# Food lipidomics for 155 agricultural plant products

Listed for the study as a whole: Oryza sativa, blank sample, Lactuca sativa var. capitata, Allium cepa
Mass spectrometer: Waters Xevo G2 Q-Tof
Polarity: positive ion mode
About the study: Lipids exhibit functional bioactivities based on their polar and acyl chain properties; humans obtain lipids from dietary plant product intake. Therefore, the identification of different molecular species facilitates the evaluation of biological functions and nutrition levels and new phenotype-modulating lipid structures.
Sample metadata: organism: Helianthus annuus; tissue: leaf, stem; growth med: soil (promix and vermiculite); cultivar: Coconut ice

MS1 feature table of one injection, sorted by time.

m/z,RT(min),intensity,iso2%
1022.894,9.45,3.4e2,-
993.844,9.45,5.8e2,-
932.884,9.45,5.8e2,-
972.902,9.45,5.6e2,-
713.495,9.45,5.3e2,-
673.470,9.45,4.3e2,-
992.879,9.45,3.5e2,-
758.584,9.45,3.2e2,-
241.197,9.45,3.1e2,-
111.092,9.46,6.3e2,-
695.456,9.46,6.1e2,-
838.832,9.46,5.0e2,-
188.957,9.46,1.1e3,-
982.876,9.46,7.3e2,-
167.038,9.46,4.1e2,-
971.886,9.47,5.7e2,-
692.520,9.47,4.0e2,-
697.471,9.47,3.4e2,-
536.441,9.47,7.7e2,-
1021.908,9.47,5.2e2,-
719.464,9.47,5.0e2,-
894.558,9.47,4.3e2,-
688.478,9.47,5.5e2,-
982.856,9.47,5.3e2,-
716.517,9.47,4.5e2,-
151.120,9.47,4.2e2,-
969.886,9.47,4.2e2,-
832.802,9.47,4.0e2,-
758.564,9.47,3.6e2,-
933.871,9.47,3.2e2,-
830.794,9.48,1.4e3,-
714.518,9.48,1.0e3,-
395.369,9.48,6.3e2,-
782.570,9.48,3.7e2,-
696.453,9.48,3.2e2,-
861.823,9.48,5.4e2,-
169.134,9.49,7.9e2,-
111.095,9.49,3.3e2,-
846.810,9.49,3.1e2,-
831.797,9.49,1.1e3,-
695.467,9.49,4.2e2,-
717.453,9.49,3.9e2,-
992.843,9.49,3.9e2,-
909.646,9.49,3.3e2,-
673.483,9.49,3.2e2,-
688.493,9.50,7.1e2,-
871.590,9.50,6.4e2,-
692.522,9.50,3.8e2,-
871.574,9.50,8.2e2,-
715.509,9.50,6.8e2,-
832.815,9.50,4.2e2,-
860.810,9.51,1.3e3,-
907.654,9.51,4.2e2,-
756.566,9.51,3.2e2,-
859.808,9.51,1.1e3,-
563.548,9.51,5.1e2,-
719.469,9.51,4.3e2,-
758.574,9.51,4.0e2,-
327.299,9.51,3.3e2,-
562.534,9.51,6.1e2,-
190.963,9.51,3.1e2,-
712.480,9.52,7.4e2,-
818.767,9.52,4.4e2,-
695.461,9.52,4.3e2,-
129.103,9.52,3.8e2,-
819.787,9.52,3.2e2,-
1009.900,9.52,4.4e2,-
777.806,9.52,3.3e2,-
694.638,9.53,4.2e2,-
207.162,9.53,3.6e2,-
688.479,9.53,3.5e2,-
857.742,9.53,3.2e2,-
932.846,9.54,5.1e2,-
147.929,9.54,7.4e2,-
139.124,9.54,3.4e2,-
170.129,9.54,1.1e3,-
575.510,9.54,4.4e2,-
872.584,9.55,5.6e2,-
688.491,9.55,5.6e2,-
777.819,9.55,4.9e2,-
710.482,9.55,4.9e2,-
970.873,9.55,5.3e2,-
860.796,9.55,4.8e2,-
893.507,9.55,4.0e2,-
241.202,9.55,3.8e2,-
547.520,9.55,3.6e2,-
392.288,9.56,6.4e2,-
1426.404,9.56,6.0e2,-
689.484,9.56,3.1e2,-
972.905,9.56,4.6e2,-
536.432,9.57,1.1e3,-
971.872,9.57,4.0e2,-
871.601,9.57,3.4e2,-
997.890,9.57,5.6e2,-
932.877,9.57,4.4e2,-
894.542,9.57,4.1e2,-
892.840,9.57,3.9e2,-
998.876,9.57,3.2e2,-
155.107,9.58,4.9e2,-
892.535,9.58,4.1e2,-
188.958,9.58,6.9e2,-
546.512,9.58,6.3e2,-
713.487,9.58,4.6e2,-
691.510,9.58,5.5e2,-
155.117,9.58,4.7e2,-
971.886,9.58,3.5e2,-
718.544,9.58,3.2e2,-
719.463,9.59,5.4e2,-
718.554,9.59,3.8e2,-
972.894,9.59,3.7e2,-
129.100,9.59,3.2e2,-
689.503,9.59,3.2e2,-
759.568,9.59,4.1e2,-
998.907,9.60,7.6e2,-
575.494,9.60,5.9e2,-
893.549,9.60,5.7e2,-
697.484,9.60,4.2e2,-
871.553,9.60,6.8e2,-
537.427,9.60,4.6e2,-
1024.922,9.60,4.6e2,-
931.856,9.61,1.0e3,-
919.839,9.61,5.5e2,-
125.107,9.61,4.4e2,-
169.130,9.61,8.6e2,-
931.844,9.61,8.3e2,-
190.958,9.61,6.8e2,-
959.863,9.61,4.5e2,-
712.472,9.61,5.8e2,-
167.034,9.61,4.3e2,-
688.483,9.62,3.7e2,-
999.893,9.62,3.7e2,-
129.103,9.62,3.3e2,-
930.862,9.62,8.5e2,-
856.815,9.63,9.5e2,-
997.897,9.63,7.6e2,-
907.535,9.63,5.8e2,-
392.292,9.63,5.1e2,-
279.161,9.63,4.4e2,-
871.591,9.63,5.5e2,-
894.553,9.63,4.0e2,-
139.122,9.63,3.9e2,-
1110.742,9.63,3.4e2,-
188.965,9.63,3.4e2,-
871.573,9.64,9.8e2,-
409.387,9.64,4.5e2,-
1061.919,9.64,1.3e3,-
111.096,9.64,4.8e2,-
857.818,9.64,4.8e2,-
716.539,9.64,4.6e2,-
714.509,9.64,1.2e3,-
147.936,9.64,5.0e2,-
697.476,9.64,4.5e2,-
690.510,9.65,1.2e3,-
1061.879,9.65,8.0e2,-
1109.724,9.65,5.9e2,-
856.813,9.66,1.0e3,-
716.523,9.66,5.7e2,-
691.497,9.66,4.9e2,-
918.853,9.66,4.0e2,-
758.557,9.66,3.6e2,-
1091.914,9.66,3.1e2,-
710.482,9.66,3.1e2,-
169.135,9.66,5.4e2,-
241.203,9.66,4.2e2,-
1110.758,9.69,7.2e2,-
872.580,9.69,6.0e2,-
1136.975,9.69,4.8e2,-
1049.895,9.69,3.6e2,-
784.583,9.69,3.2e2,-
747.603,9.70,1.1e3,49
713.488,9.70,5.2e2,-
909.807,9.70,5.0e2,-
1112.771,9.71,8.5e2,-
909.844,9.71,7.8e2,-
712.494,9.71,5.0e2,-
1090.916,9.71,4.3e2,-
575.502,9.71,3.3e2,-
1046.889,9.72,1.2e3,-
1049.920,9.72,3.6e2,-
909.860,9.72,3.2e2,-
1111.735,9.73,8.3e2,-
1025.844,9.73,7.3e2,-
1109.752,9.73,6.5e2,-
1113.741,9.73,4.7e2,-
171.151,9.73,4.3e2,-
536.440,9.74,6.3e2,-
758.569,9.74,3.4e2,-
716.501,9.74,3.4e2,-
747.618,9.75,7.2e2,-
906.841,9.75,6.1e2,-
715.508,9.75,5.5e2,-
279.162,9.75,3.2e2,-
1024.890,9.76,1.1e3,-
183.150,9.76,5.6e2,-
1048.869,9.76,4.4e2,-
780.567,9.76,3.9e2,-
907.859,9.76,3.5e2,-
1048.916,9.77,6.4e2,-
1047.910,9.78,5.6e2,-
748.620,9.78,5.1e2,-
714.489,9.78,9.9e2,-
715.526,9.78,4.4e2,-
575.511,9.78,4.3e2,-
170.130,9.79,9.4e2,-
906.848,9.79,5.9e2,-
710.468,9.80,3.5e2,-
933.856,9.80,6.9e2,-
973.892,9.80,4.8e2,-
241.207,9.80,3.4e2,-
712.489,9.81,9.4e2,-
621.663,9.81,3.3e2,-
714.504,9.81,1.2e3,-
688.493,9.81,5.0e2,-
1047.880,9.82,5.9e2,-
125.104,9.82,4.9e2,-
391.276,9.82,1.0e3,-
893.530,9.82,6.0e2,-
944.863,9.82,5.0e2,-
985.885,9.82,4.1e2,-
691.488,9.82,3.6e2,-
691.516,9.82,1.0e3,-
149.023,9.82,7.4e2,-
871.569,9.82,6.5e2,-
1063.929,9.82,5.0e2,-
171.151,9.82,3.9e2,-
118.089,9.82,3.6e2,-
806.790,9.83,6.8e2,-
188.953,9.83,5.7e2,-
695.456,9.83,5.9e2,-
338.337,9.83,4.0e2,-
971.890,9.84,8.6e2,-
759.584,9.84,4.3e2,-
338.344,9.84,4.3e2,-
688.487,9.85,6.3e2,-
391.283,9.85,1.3e3,-
717.443,9.85,5.1e2,-
171.146,9.85,4.2e2,-
129.101,9.85,3.9e2,-
758.584,9.85,3.5e2,-
782.578,9.85,3.3e2,-
111.095,9.86,5.6e2,-
536.432,9.86,5.2e2,-
895.516,9.86,4.7e2,-
780.553,9.86,3.2e2,-
279.162,9.87,4.1e2,-
971.862,9.87,1.0e3,-
716.513,9.87,5.8e2,-
973.904,9.87,5.5e2,-
397.385,9.87,5.1e2,-
893.544,9.88,6.6e2,-
846.797,9.88,5.2e2,-
575.494,9.88,3.9e2,-
970.897,9.89,5.6e2,-
125.108,9.89,3.9e2,-
698.484,9.89,3.2e2,-
391.280,9.89,1.4e3,-
715.505,9.89,5.7e2,-
118.086,9.89,4.5e2,-
167.036,9.89,3.8e2,-
690.505,9.90,1.3e3,-
935.861,9.90,4.4e2,-
846.813,9.90,4.4e2,-
183.152,9.90,3.8e2,-
1021.852,9.90,3.1e2,-
170.129,9.90,9.6e2,-
960.886,9.90,6.2e2,-
756.554,9.90,3.4e2,-
758.571,9.91,6.6e2,-
974.906,9.91,6.1e2,-
199.167,9.91,3.4e2,-
894.529,9.91,3.1e2,-
673.487,9.91,4.3e2,-
338.342,9.91,3.8e2,-
147.932,9.92,1.1e3,-
717.459,9.92,3.5e2,-
695.473,9.92,4.3e2,-
169.132,9.92,7.5e2,-
537.441,9.92,3.6e2,-
169.140,9.93,3.4e2,-
872.553,9.93,3.2e2,-
780.542,9.93,3.1e2,-
391.284,9.93,1.4e3,-
859.805,9.93,1.4e3,-
691.494,9.93,6.6e2,-
860.824,9.93,5.1e2,-
207.156,9.93,3.2e2,-
171.149,9.94,5.9e2,-
760.562,9.94,5.1e2,-
934.863,9.94,4.5e2,-
893.548,9.94,3.8e2,-
169.136,9.94,5.8e2,-
697.487,9.94,3.2e2,-
932.872,9.95,1.0e3,-
894.553,9.95,4.1e2,-
691.513,9.95,4.0e2,-
111.093,9.95,4.9e2,-
719.473,9.95,3.7e2,-
872.570,9.95,4.6e2,-
167.030,9.96,4.5e2,-
893.563,9.96,3.1e2,-
959.909,9.96,3.2e2,-
153.136,9.96,3.1e2,-
712.504,9.97,6.7e2,-
782.570,9.97,4.1e2,-
999.919,9.97,3.4e2,-
241.201,9.97,3.4e2,-
959.866,9.97,4.6e2,-
756.553,9.97,3.3e2,-
149.023,9.98,1.1e3,-
689.489,9.98,3.4e2,-
190.958,9.99,7.5e2,-
871.570,9.99,7.3e2,-
129.099,9.99,3.3e2,-
893.543,9.99,5.4e2,-
715.497,9.99,5.3e2,-
169.139,9.99,5.1e2,-
999.889,9.99,4.9e2,-
691.509,9.99,4.7e2,-
1513.259,9.99,4.4e2,-
183.146,9.99,3.6e2,-
1249.084,10.00,5.8e2,-
536.441,10.00,5.2e2,-
997.902,10.00,4.8e2,-
338.345,10.00,3.9e2,-
894.550,10.00,5.6e2,-
169.129,10.01,6.0e2,-
545.516,10.01,6.1e2,-
409.392,10.01,4.3e2,-
893.553,10.02,8.0e2,-
697.463,10.02,4.7e2,-
167.033,10.02,3.4e2,-
721.483,10.02,3.3e2,-
391.290,10.03,1.3e3,-
713.476,10.03,5.3e2,-
718.523,10.03,3.9e2,-
575.502,10.03,3.4e2,-
125.110,10.03,3.2e2,-
1059.005,10.03,5.5e2,-
894.568,10.03,5.1e2,-
715.474,10.03,4.4e2,-
759.562,10.03,3.9e2,-
241.205,10.04,3.9e2,-
155.114,10.04,3.3e2,-
149.932,10.04,9.8e2,-
128.108,10.04,3.3e2,-
959.886,10.04,1.3e3,-
872.565,10.04,6.8e2,-
536.441,10.04,4.4e2,-
715.512,10.05,8.0e2,-
986.894,10.05,1.0e3,-
910.833,10.05,9.9e2,-
997.897,10.05,5.4e2,-
129.102,10.05,4.4e2,-
688.489,10.06,6.1e2,-
719.538,10.06,3.4e2,-
872.582,10.06,4.4e2,-
712.496,10.07,8.9e2,-
986.908,10.07,8.1e2,-
1025.913,10.07,6.3e2,-
892.535,10.07,3.6e2,-
207.158,10.07,3.5e2,-
911.851,10.07,5.6e2,-
910.818,10.07,3.8e2,-
1058.992,10.08,8.2e2,-
1027.944,10.08,5.4e2,-
871.586,10.09,6.5e2,-
1026.943,10.09,4.5e2,-
688.512,10.09,3.3e2,-
139.120,10.09,3.3e2,-
188.960,10.10,6.7e2,-
1059.998,10.10,3.6e2,-
952.872,10.10,3.3e2,-
1059.014,10.10,6.9e2,-
392.291,10.10,3.6e2,-
714.511,10.10,1.2e3,-
169.134,10.10,8.7e2,-
893.541,10.10,5.5e2,-
190.958,10.11,7.3e2,-
959.869,10.11,5.1e2,-
910.829,10.11,5.0e2,-
710.469,10.11,4.3e2,-
719.456,10.11,3.4e2,-
279.155,10.12,7.3e2,-
673.479,10.12,5.8e2,-
139.123,10.12,5.0e2,-
885.846,10.12,1.1e3,-
947.891,10.13,7.4e2,-
1048.932,10.13,1.2e3,-
169.132,10.13,8.8e2,-
695.460,10.13,7.4e2,-
871.586,10.13,6.0e2,-
128.108,10.13,3.3e2,-
690.499,10.14,1.2e3,-
872.560,10.14,3.3e2,-
575.503,10.14,5.0e2,-
758.577,10.14,4.1e2,-
946.902,10.14,4.0e2,-
946.879,10.14,7.8e2,-
207.157,10.14,6.0e2,-
893.514,10.14,3.3e2,-
